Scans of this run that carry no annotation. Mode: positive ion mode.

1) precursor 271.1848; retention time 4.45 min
271.1842 100
99.0824 13
192.0235 8
163.0759 8
155.0258 8
149.0658 7
229.2251 7
119.0810 7
227.8892 6
230.2100 5
233.1944 5
219.0006 5
147.1210 5
199.1627 5
211.0856 5
196.0387 4
237.0845 3
125.1540 1

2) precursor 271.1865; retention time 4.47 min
271.1888 100
209.0761 18
136.1257 13
235.1614 12
95.0892 12
149.0442 12
211.1861 12
213.9872 7
209.0414 5

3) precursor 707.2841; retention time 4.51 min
365.1332 100
366.1001 18
365.0354 12
393.2933 11
366.1368 10
359.0951 10
399.1071 9
637.2729 9
367.0952 8
149.0554 8
105.0294 8
371.0751 8
514.0288 8
359.0725 7
663.9088 7
395.2061 7
421.0163 7
339.1641 7
398.7070 7
408.0368 6
337.0911 6
394.9737 6
409.0313 6
409.0578 6
391.0397 5
416.9820 5
579.9489 5
387.0601 5

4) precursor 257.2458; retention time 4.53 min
257.2433 100
95.0888 32
121.1031 27
97.0680 27
239.1335 25
215.0327 24
133.0821 24
89.0646 23
163.0793 23
238.1895 23
190.2360 22
103.0756 20
162.0045 19
199.0096 19
196.1440 18
205.1829 17
241.1656 17
85.1004 16
220.8737 16
221.1806 16
234.0580 16
169.0882 12
154.0989 4

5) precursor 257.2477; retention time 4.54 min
179.1090 100
163.0827 74
239.1193 60
117.0858 53
105.0388 49
84.9401 48
253.0983 43
241.1439 42
135.1103 41
241.0968 41
139.1009 39
216.0471 26
238.1850 21

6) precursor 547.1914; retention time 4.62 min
337.1010 100
338.1124 24
233.0665 15
337.0419 11
322.1120 9
378.9747 6
545.2975 6
322.9968 5
279.9573 5
435.1794 5
322.0744 5

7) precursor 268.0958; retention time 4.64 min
268.0991 100
184.1145 14
184.0350 10
185.1089 10
205.1910 8
156.9484 7
191.1173 7
232.9709 7
196.1066 7
249.1779 7
227.1781 7
251.1920 6
168.0710 6
97.0985 6
180.0696 6
201.0459 5
76.0490 5
125.1115 4
212.1134 4
81.0301 2

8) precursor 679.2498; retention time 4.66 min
365.1347 100
337.1042 56
366.1377 34
338.1084 12
367.1427 6

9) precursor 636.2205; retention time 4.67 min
322.0986 100
321.2051 19
339.2013 16
337.1147 13
340.2211 12
323.1135 12
291.1225 11
338.1141 11
365.1342 10
197.0135 10
312.2722 10
321.9702 10
495.2033 9
355.2744 8
321.1409 8
324.1040 8
380.2581 8
388.1010 8
283.1137 7
263.0685 7
271.0695 6
355.1708 6
355.1915 6
336.2312 6
323.0864 6
325.1874 6
345.0139 6
375.0385 6

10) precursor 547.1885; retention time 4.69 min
337.1013 100
338.1071 20
233.0746 15
233.0655 14
338.0076 5
339.1037 5
336.9455 4

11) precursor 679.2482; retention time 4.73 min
365.1333 100
337.1010 42
366.1382 19
338.1066 11

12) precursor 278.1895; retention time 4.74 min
278.1862 100
155.0966 10
234.1543 10
149.0638 8
233.1200 7
191.0903 7
205.0910 7
191.0384 6
243.1614 6
233.1406 6
169.1198 5
204.0321 5
233.1021 5
247.0821 5
189.0487 5
261.1666 5
193.1022 3
235.0402 3

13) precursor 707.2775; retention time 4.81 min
365.1302 100
366.1388 24
337.1064 18
366.1004 11
409.0520 11
349.0671 8
477.2678 7
407.0713 7
410.0279 7
450.2548 6
410.0571 6
366.0587 6
161.0020 5
376.9551 5
327.0117 5
355.1726 5
367.1425 5
390.0303 5
411.0504 4
437.1379 4

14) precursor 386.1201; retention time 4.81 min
229.1074 100
230.1110 55
231.1192 32
293.0704 20
232.1149 18
298.0665 14
153.0601 13
363.0386 13
215.0316 13
307.1338 13
305.1110 11
267.0576 11
213.0594 11
231.0865 11
229.0384 11
186.0877 9
294.0643 9
311.0509 9
320.1475 8
229.0709 8
306.0166 7
313.2005 7
214.0939 4

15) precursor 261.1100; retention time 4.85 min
261.1106 100
235.3096 2

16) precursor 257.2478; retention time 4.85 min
257.2473 100
199.0982 35
97.0662 33
105.0119 22
163.1509 20
238.2362 19
191.8676 17
197.1141 14

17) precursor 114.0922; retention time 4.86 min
114.0921 100
114.0693 18
113.9661 8

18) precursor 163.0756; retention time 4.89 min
163.0789 100
105.0331 25

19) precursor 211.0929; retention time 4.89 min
149.0619 100
105.0327 63
211.0908 27
106.0410 17
150.0680 17
107.0846 16
151.1093 16
160.9499 14
175.0993 13
186.9611 10
123.8411 5

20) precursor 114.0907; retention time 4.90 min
114.0918 100
114.0737 22

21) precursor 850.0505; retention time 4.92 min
807.9989 100
850.0578 72
807.9159 42
809.0175 30
675.9689 26
808.9617 20
808.8644 12
695.9876 10
563.9959 10
567.8497 9
159.0911 9
121.0927 9
164.8964 8
655.9371 8
101.0631 8
324.9489 8
299.9369 8
431.9320 8
337.1313 7
320.9213 7
591.4482 7
642.0778 7
451.9425 7
239.1689 7
175.9888 7
579.2696 7
808.8049 7
299.9065 7

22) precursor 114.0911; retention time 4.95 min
114.0873 100
114.3224 5

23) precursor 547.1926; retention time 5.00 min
336.1187 100
337.1246 21
337.0971 11

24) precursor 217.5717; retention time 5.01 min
212.1046 100
213.1102 87
105.0312 68
156.0735 57
184.1053 48
185.1149 33

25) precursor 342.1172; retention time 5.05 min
163.0755 100
105.0339 24
164.0758 11
132.1049 7
223.1414 6
105.0080 6
268.2256 5
335.0940 5
212.0980 4
307.2573 4

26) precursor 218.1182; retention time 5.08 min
215.0155 100
215.0615 98
105.0291 87
206.1400 86
197.0135 47
151.0306 44

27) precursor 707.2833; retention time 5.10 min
365.1318 100
366.1340 30
409.0580 13
337.0923 8
337.0736 7
365.0247 7
407.0502 6
336.1132 6
363.7104 5
364.9104 5
367.1315 5
336.0811 4
705.1646 4
469.2773 4
344.2254 4
579.9293 4
475.0160 4

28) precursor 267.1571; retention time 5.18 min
267.1553 100
208.1021 17
129.1164 13
95.0472 12
165.1253 10
158.0867 9
111.0433 6

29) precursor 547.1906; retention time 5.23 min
337.1020 100
233.0789 25
336.1249 11
338.1138 11
233.0483 5
340.0956 5
261.1195 4

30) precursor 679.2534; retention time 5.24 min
365.1360 100
337.1027 52
366.1378 25
338.1083 16
336.1195 11

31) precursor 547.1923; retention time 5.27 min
337.1057 100
338.1022 19
233.0779 10
336.1160 8
337.0260 7
410.0711 4

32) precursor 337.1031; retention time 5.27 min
337.1037 100
111.1041 1
331.1763 1
308.0862 1
237.0776 1

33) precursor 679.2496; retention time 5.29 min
365.1345 100
337.1064 53
366.1352 20
336.1191 14
338.1092 9

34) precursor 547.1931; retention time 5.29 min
337.1022 100
233.0773 15
338.0959 13
337.0394 13
339.2237 6
337.9512 5
336.1084 5
339.1123 5
234.0568 5

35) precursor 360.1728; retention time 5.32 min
163.0753 100
269.0662 15
163.0391 9
164.0797 9
339.2239 9
343.1595 9
268.1071 9
358.1808 9
239.0120 7
356.2296 7
339.1947 5

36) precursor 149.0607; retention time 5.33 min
149.0603 100
105.0196 22
106.0375 9

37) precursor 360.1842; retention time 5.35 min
163.0762 100
313.1052 34
199.1698 28
136.0110 24
105.0332 23
155.1735 18
303.1122 18
344.1535 16
249.0304 16
321.2076 15
164.0649 13
339.2286 13
135.1227 8
281.8410 5
357.2413 5

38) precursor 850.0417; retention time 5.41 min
808.0027 100
850.0446 39
808.9771 19
807.8773 16
227.9200 15
359.9517 12
328.9715 12
339.9469 11
297.9167 8
563.8646 8
808.9379 8
480.0136 8
523.0913 7
809.0258 7
299.9258 7
309.9532 7
235.9678 7
229.9497 7
245.9521 7
317.9432 7
342.1138 7
365.1653 7
411.9384 7
563.9223 7
434.9407 6
543.9469 6
807.7526 6
318.9278 6

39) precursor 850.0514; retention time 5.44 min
808.0121 100
850.0541 35
675.9712 13
440.0026 11
245.9247 10
451.9600 9
563.9691 8
299.9436 8
808.9895 8
258.9700 7
807.8352 7
317.9226 7
297.9339 7
183.0904 6
234.9622 6
238.9460 6
250.9198 6
674.6146 6
348.9822 6
315.9408 5
405.9401 5
807.7270 5
808.9423 5
338.0905 5
225.9233 5
319.8650 5
637.9948 5
310.8950 5

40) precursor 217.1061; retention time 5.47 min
105.0317 100
217.1058 61
215.0197 34
133.9181 25
111.1185 23
105.0028 21

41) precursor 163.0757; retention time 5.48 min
163.0775 100
105.0335 42

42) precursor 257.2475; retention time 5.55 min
257.2482 100
99.0655 24
223.1276 22
220.1809 21
103.0786 19
187.1741 19
163.0784 17

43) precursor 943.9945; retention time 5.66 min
146.1691 100
527.1288 100
563.2781 96
927.3370 93
395.1908 89
459.0316 62
905.4727 62
487.0070 50
717.1270 50
769.0287 50
920.8674 50
661.2914 39
543.2911 34
198.7933 32

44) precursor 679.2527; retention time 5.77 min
365.1364 100
337.1013 41
366.1399 26
338.1087 11

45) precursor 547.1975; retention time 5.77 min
337.1063 100
338.1086 21
337.0646 12
337.0262 10
233.0748 9
339.1129 5
283.0261 4
325.1315 4
339.1853 4

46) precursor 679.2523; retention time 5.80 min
365.1344 100
337.1046 37
366.1403 16
338.1117 8

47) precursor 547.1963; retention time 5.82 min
337.1024 100
338.1081 42
233.0798 20
337.0140 11
339.0961 6
501.2498 5
329.1289 5
339.2201 5
219.0965 5
337.1864 5
246.9195 4
340.1134 4

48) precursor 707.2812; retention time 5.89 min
365.1370 100
366.1416 21
337.1105 12
408.0646 9
398.2434 7
495.0686 7
155.0817 6
391.0426 6
366.0906 6
367.0868 6
337.0203 5
367.1415 5
663.3663 5
665.0653 5
705.1963 4
322.3612 4
365.0485 4

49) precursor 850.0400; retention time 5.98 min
808.0056 100
850.0437 37
808.9894 18
675.9789 15
320.9173 7
318.9117 7
809.8924 7
501.0165 6
161.0674 6
327.9438 6
638.3325 6
431.9458 6
563.9860 6
460.9709 6
256.9557 6
337.0915 6
807.8582 6
837.2798 6
544.9321 6
388.9581 5
236.9719 5
694.0126 5
216.9545 5
228.9091 5
258.9394 5
338.1895 5
563.8751 5
247.9309 5

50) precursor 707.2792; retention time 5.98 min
365.1357 100
366.1368 40
338.1151 10
364.9982 9
267.1438 8
337.1159 7
390.9875 7
365.0317 6
393.2930 6
435.0902 6
395.0593 6
256.0276 5
337.0753 5
705.1748 5
704.4667 5
392.0167 4
423.2207 4
505.1990 4

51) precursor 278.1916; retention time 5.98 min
205.0143 100
191.0761 99
155.0907 66
273.0327 55
235.0682 47
178.0625 42
126.9971 29
255.0340 25
246.1177 20
192.7855 14

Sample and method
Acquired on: maXis
Preparation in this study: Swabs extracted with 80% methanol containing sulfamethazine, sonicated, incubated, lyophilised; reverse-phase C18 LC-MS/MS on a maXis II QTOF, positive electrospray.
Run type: pooled QC
Method: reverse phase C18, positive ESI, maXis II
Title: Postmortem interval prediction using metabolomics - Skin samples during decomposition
